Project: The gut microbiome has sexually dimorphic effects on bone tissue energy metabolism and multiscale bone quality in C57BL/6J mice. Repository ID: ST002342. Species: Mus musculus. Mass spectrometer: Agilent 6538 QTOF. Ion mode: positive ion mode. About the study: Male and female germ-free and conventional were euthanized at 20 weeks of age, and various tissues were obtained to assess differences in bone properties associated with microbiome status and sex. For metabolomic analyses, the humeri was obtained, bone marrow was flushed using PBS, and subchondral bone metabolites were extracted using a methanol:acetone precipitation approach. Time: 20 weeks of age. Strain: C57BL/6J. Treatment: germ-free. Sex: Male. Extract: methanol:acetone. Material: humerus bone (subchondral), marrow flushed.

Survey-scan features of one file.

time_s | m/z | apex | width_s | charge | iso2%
1282 | 215.119 | 1.3e3 | 40 | - | -
1282 | 250.174 | 1.2e3 | 16 | - | -
1282 | 323.221 | 1.0e3 | 8 | - | -
1283 | 413.261 | 3.2e3 | 75 | - | -
1283 | 285.271 | 2.9e3 | 22 | - | -
1283 | 115.975 | 1.6e3 | 11 | - | -
1283 | 267.261 | 1.4e3 | 35 | - | -
1283 | 267.113 | 1.0e3 | 16 | - | -
1285 | 231.900 | 9.8e2 | 14 | - | -
1285 | 1521.954 | 8.9e2 | 35 | - | -
1287 | 1244.959 | 8.0e2 | 14 | - | -
1289 | 161.977 | 1.5e3 | 10 | - | -
1289 | 126.062 | 8.5e2 | 23 | - | -
1289 | 125.068 | 6.8e2 | 10 | - | -
1290 | 239.234 | 1.3e3 | 50 | - | -
1291 | 248.893 | 1.7e3 | 57 | - | -
1291 | 172.089 | 1.2e3 | 16 | - | -
1291 | 269.135 | 8.8e2 | 12 | - | -
1296 | 173.076 | 1.5e3 | 29 | - | -
1297 | 123.054 | 2.1e3 | 25 | - | -
1297 | 102.123 | 1.5e3 | 22 | - | -
1298 | 126.965 | 1.8e3 | 14 | - | -
1298 | 289.119 | 9.8e2 | 7 | - | -
1298 | 331.204 | 6.3e2 | 10 | - | -
1300 | 110.056 | 1.6e3 | 78 | - | -
1300 | 198.125 | 7.3e2 | 8 | - | -
1301 | 217.103 | 5.3e3 | 18 | - | -
1301 | 250.174 | 1.2e3 | 19 | - | -
1301 | 1259.932 | 9.3e2 | 19 | - | -
1301 | 128.960 | 9.0e2 | 11 | - | -
1301 | 259.125 | 8.7e2 | 12 | - | -
1302 | 111.943 | 2.1e3 | 16 | - | -
1302 | 356.873 | 1.2e3 | 22 | - | -
1302 | 499.808 | 6.4e2 | 14 | - | -
1304 | 124.963 | 4.7e3 | 245 | - | -
1305 | 124.959 | 4.0e3 | 11 | - | -
1305 | 441.849 | 8.5e2 | 11 | - | -
1306 | 111.940 | 1.7e3 | 31 | - | -
1306 | 256.255 | 1.3e3 | 14 | - | -
1306 | 128.948 | 1.2e3 | 10 | - | -
1308 | 114.955 | 2.0e3 | 22 | - | -
1308 | 215.119 | 1.1e3 | 11 | - | -
1311 | 200.945 | 1.7e3 | 14 | - | -
1311 | 132.099 | 8.7e2 | 5 | - | -
1311 | 349.176 | 6.9e2 | 8 | - | -
1313 | 148.105 | 1.9e3 | 25 | - | -
1315 | 139.104 | 2.5e3 | 10 | - | -
1315 | 137.958 | 1.3e3 | 10 | - | -
1315 | 381.291 | 1.3e3 | 15 | - | -
1316 | 305.154 | 2.3e3 | 20 | - | -
1316 | 102.123 | 2.2e3 | 14 | - | -
1316 | 107.070 | 1.4e3 | 8 | - | -
1316 | 267.113 | 1.3e3 | 27 | - | -
1316 | 142.945 | 1.1e3 | 29 | - | -
1319 | 164.925 | 5.9e3 | 34 | - | -
1319 | 249.904 | 1.5e3 | 10 | - | -
1319 | 650.763 | 1.3e3 | 10 | - | -
1319 | 269.129 | 9.8e2 | 27 | - | -
1320 | 563.787 | 2.5e3 | 15 | - | -
1320 | 310.855 | 2.3e3 | 25 | - | -
1321 | 505.829 | 3.8e3 | 15 | - | -
1321 | 648.760 | 2.4e3 | 10 | - | -
1321 | 532.844 | 2.3e3 | 11 | - | -
1321 | 733.737 | 2.0e3 | 14 | - | -
1321 | 334.879 | 1.7e3 | 27 | - | -
1321 | 256.261 | 1.3e3 | 16 | - | -
1323 | 478.807 | 2.3e3 | 19 | - | -
1323 | 252.893 | 2.1e3 | 20 | - | -
1323 | 623.742 | 1.8e3 | 16 | - | -
1323 | 760.755 | 1.7e3 | 11 | - | -
1323 | 395.830 | 1.5e3 | 16 | - | -
1323 | 845.733 | 1.3e3 | 11 | - | -
1323 | 708.717 | 1.2e3 | 16 | - | -
1323 | 621.746 | 1.2e3 | 12 | - | -
1323 | 876.674 | 1.0e3 | 11 | - | -
1324 | 277.917 | 5.6e3 | 18 | - | -
1324 | 362.897 | 5.6e3 | 14 | - | -
1324 | 335.872 | 5.4e3 | 20 | - | -
1324 | 447.872 | 3.5e3 | 14 | - | -
1324 | 590.801 | 3.2e3 | 14 | - | -
1324 | 675.778 | 2.6e3 | 10 | - | -
1324 | 337.870 | 1.9e3 | 20 | - | -
1324 | 114.088 | 1.7e3 | 18 | - | -
1324 | 354.840 | 1.6e3 | 5 | - | -
1324 | 524.791 | 1.1e3 | 8 | - | -
1326 | 308.853 | 3.1e3 | 23 | - | -
1326 | 393.833 | 2.8e3 | 18 | - | -
1326 | 507.825 | 1.9e3 | 14 | - | -
1326 | 301.134 | 1.7e3 | 14 | - | -
1326 | 291.110 | 1.6e3 | 14 | - | -
1326 | 422.846 | 1.6e3 | 14 | - | -
1327 | 192.941 | 7.1e3 | 19 | - | -
1327 | 250.900 | 5.0e3 | 22 | - | -
1327 | 420.853 | 4.1e3 | 18 | - | -
1327 | 269.860 | 1.9e3 | 23 | - | -
1328 | 165.922 | 2.6e3 | 29 | - | -
1328 | 124.590 | 2.1e3 | 16 | - | -
1328 | 439.812 | 1.8e3 | 12 | - | -
1328 | 173.076 | 1.5e3 | 12 | - | -
1328 | 705.573 | 1.4e3 | 26 | - | -
